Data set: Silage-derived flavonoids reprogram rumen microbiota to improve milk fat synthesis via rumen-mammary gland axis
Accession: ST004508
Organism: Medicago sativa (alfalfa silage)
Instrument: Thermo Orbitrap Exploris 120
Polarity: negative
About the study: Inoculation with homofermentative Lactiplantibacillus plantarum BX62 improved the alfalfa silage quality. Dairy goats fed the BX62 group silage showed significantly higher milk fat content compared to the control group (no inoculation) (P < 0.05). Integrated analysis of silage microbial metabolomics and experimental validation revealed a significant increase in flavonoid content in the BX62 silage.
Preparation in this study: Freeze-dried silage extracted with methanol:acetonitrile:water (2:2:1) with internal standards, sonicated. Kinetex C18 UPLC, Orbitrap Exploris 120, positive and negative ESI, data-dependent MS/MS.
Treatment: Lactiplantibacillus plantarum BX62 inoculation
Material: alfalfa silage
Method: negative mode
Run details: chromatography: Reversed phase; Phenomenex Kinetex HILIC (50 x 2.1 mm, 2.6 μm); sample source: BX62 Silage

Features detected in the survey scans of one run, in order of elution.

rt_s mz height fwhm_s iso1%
230 581.2877 1.8e6 4 75
230 817.4277 1.2e6 4 108
230 337.1643 9.9e5 5 -
230 251.1281 2.5e6 3 -
230 818.4348 2.3e6 4 82
230 949.6192 1.8e6 4 55
230 507.0916 1.7e6 8 -
230 969.4659 1.5e6 5 70
231 377.1588 8.1e6 3 23
231 752.3935 3.7e6 5 65
231 745.4067 2.3e6 3 82
231 995.6254 1.7e6 3 60
231 993.6119 1.6e6 4 -
231 672.3772 1.4e6 3 79
231 309.1003 1.4e6 4 -
231 1009.6056 1.4e6 3 61
231 484.2295 1.3e6 5 -
231 411.2355 1.3e6 4 -
231 788.4070 1.3e6 3 111
231 517.3152 1.1e6 3 -
231 368.2432 1.0e6 4 -
231 74.3805 2.2e6 2 -
231 429.1573 2.1e6 3 35
231 265.1435 2.0e6 4 -
231 681.4525 1.6e6 2 -
231 793.3987 1.3e6 4 -
231 715.3785 1.3e6 4 -
231 705.3838 1.0e6 3 -
231 73.9329 1.0e6 4 -
231 489.1955 1.0e6 4 -
232 608.3781 3.1e6 2 33
232 594.2771 2.9e6 8 56
232 690.2711 1.2e6 6 55
232 639.4454 1.1e6 3 -
232 819.4387 1.0e6 3 -
232 285.2060 6.5e6 3 19
232 699.4665 2.9e6 3 43
232 508.2585 2.6e6 3 -
232 569.0705 2.5e6 3 39
232 617.4611 2.3e6 2 -
232 463.0855 1.9e6 12 -
232 503.2478 1.7e6 11 -
232 675.4227 1.3e6 2 -
232 479.1327 1.1e6 4 -
232 693.3469 1.0e6 3 -
232 325.1656 1.0e6 3 -
232 381.2259 1.0e6 4 -
232 405.3208 6.3e6 3 33
232 305.0478 3.3e6 4 21
232 381.2763 2.4e6 3 -
232 390.2383 2.4e6 3 -
232 323.1982 2.2e6 3 -
232 715.8793 1.4e6 3 -
232 74.4923 1.4e6 4 -
232 285.1695 1.2e6 5 -
232 1007.5908 1.2e6 4 -
233 321.1697 7.0e6 3 23
233 353.1953 5.0e6 5 45
233 261.0580 4.8e6 5 16
233 74.3808 4.3e6 3 -
233 606.3627 3.3e6 4 44
233 173.0421 1.4e6 4 -
233 710.4053 1.3e6 4 75
233 751.3882 5.7e6 4 -
233 627.2789 4.4e6 3 40
233 327.1959 3.8e6 6 -
233 217.0415 3.2e6 5 -
233 517.0970 1.8e6 5 -
233 375.0711 1.6e6 6 38
233 1013.4946 1.6e6 4 56
233 499.3046 1.5e6 3 -
233 637.4293 1.4e6 3 -
233 602.7947 1.4e6 5 -
233 751.8904 1.0e6 4 -
233 487.1988 1.0e6 4 -
233 327.1907 4.3e6 4 -
233 251.1643 4.1e6 3 -
233 327.2361 3.7e6 4 -
233 677.4221 2.3e6 3 39
233 321.0797 1.9e6 3 -
233 581.2621 1.8e6 5 -
233 338.1717 1.7e6 6 -
233 397.2211 1.4e6 4 -
233 385.1750 1.2e6 2 -
233 441.2842 1.1e6 6 -
233 425.2164 1.1e6 10 -
234 895.3933 5.7e6 17 49
234 711.3932 3.1e6 3 37
234 425.1980 2.4e6 22 53
234 311.0544 2.1e6 3 -
234 640.3468 2.0e6 3 50
234 414.2314 1.9e6 3 -
234 477.0814 1.8e6 4 39
234 326.1956 1.6e6 3 -
234 491.1179 1.5e6 3 -
234 621.2165 1.5e6 7 -
234 511.1595 1.5e6 5 -
234 599.2724 1.3e6 12 -
234 327.2566 1.3e6 3 -
234 417.2119 1.1e6 4 -
234 432.0746 1.1e6 5 -
234 514.2407 1.0e6 13 -
234 506.2432 5.3e6 5 69
234 809.4303 5.0e6 4 51
234 484.2479 4.2e6 4 46
234 927.4946 3.8e6 4 51
234 823.4085 3.2e6 4 46
234 444.2597 2.7e6 4 24
234 602.2928 2.5e6 9 -
234 609.2443 2.0e6 6 -
234 297.1695 1.5e6 12 -
234 633.3986 1.3e6 4 44
234 211.1331 5.1e6 3 12
234 393.1936 3.1e6 5 28
234 283.1902 2.8e6 4 -
234 639.2546 2.0e6 6 70
234 543.7441 1.4e6 4 -
234 207.1382 1.3e6 3 -
234 624.2518 1.1e6 6 54
234 854.4498 1.0e6 11 99
235 447.1933 2.6e6 15 53
235 267.1592 2.3e6 3 -
235 911.4650 1.1e6 2 53
235 129.0915 3.2e6 3 -
235 377.2448 1.8e6 4 -
235 359.2787 1.7e6 4 -
235 779.4197 1.4e6 6 -
235 575.2685 1.3e6 4 -
235 205.1225 1.1e6 3 -
236 228.1596 4.4e6 4 19
236 1043.5037 3.5e6 5 78
236 497.2047 2.9e6 6 22
236 429.2482 2.8e6 5 27
236 209.0940 2.3e6 6 -
236 785.4665 2.2e6 4 43
236 315.1588 2.2e6 3 -
236 543.2419 2.1e6 5 -
236 271.0601 1.8e6 3 -
236 1087.4913 1.4e6 5 -
236 89.0264 1.3e6 2 -
236 941.4662 1.3e6 4 -
236 379.2604 8.1e6 3 24
236 401.2892 4.0e6 5 26
236 601.2880 3.6e6 6 -
236 271.1541 2.9e6 5 -
236 533.2479 2.6e6 4 63
236 395.2093 2.3e6 5 -
236 343.2838 1.7e6 3 -
236 249.1485 1.7e6 8 -
236 867.4339 1.5e6 4 -
236 341.1509 1.5e6 3 -
236 520.2402 1.3e6 5 58
236 635.4140 1.3e6 4 -
236 443.2272 1.1e6 6 -
236 617.4032 1.1e6 4 -
236 573.2535 6.6e6 6 62
236 343.1662 3.2e6 5 20
236 406.2792 1.8e6 3 -
236 1000.5037 1.8e6 4 86
236 411.2189 1.5e6 4 44
236 609.1231 1.3e6 4 -
236 1022.4896 1.1e6 3 -
236 370.1853 1.1e6 4 -
236 639.4452 1.1e6 6 -
236 320.1520 1.1e6 4 -
236 515.2486 1.1e6 3 -
237 343.1053 8.1e6 4 15
237 399.2373 7.9e6 5 23
237 956.9794 4.4e6 3 24
237 295.1540 2.6e6 3 -
237 802.4228 1.9e6 4 88
237 574.2562 1.9e6 6 -
237 999.4765 1.8e6 3 105
237 255.0653 1.7e6 3 -
237 495.2107 1.7e6 4 57
237 934.4687 1.2e6 3 75
237 1021.9730 1.1e6 3 -
237 429.1577 1.1e6 4 -
237 853.9227 1.0e6 5 -
237 365.2085 7.5e6 6 23
237 955.9577 3.2e6 4 180
237 341.2317 2.4e6 6 -
237 993.4772 2.2e6 4 50
237 659.4715 2.0e6 3 35
237 933.4414 1.4e6 3 108
237 1098.5172 1.2e6 3 -
237 609.7455 1.2e6 5 -
237 823.4488 1.1e6 3 -
237 868.4409 1.1e6 8 -
237 392.2275 7.5e6 4 18
237 283.0601 4.6e6 3 16
237 426.2843 3.6e6 4 21
237 1026.4856 2.4e6 3 96
237 485.7393 1.8e6 5 42
237 644.3029 1.4e6 4 65
237 697.4497 1.4e6 4 -
237 415.0656 1.3e6 6 -
237 479.2269 1.1e6 7 -
238 911.4240 8.1e6 4 46
238 463.2242 6.1e6 3 52
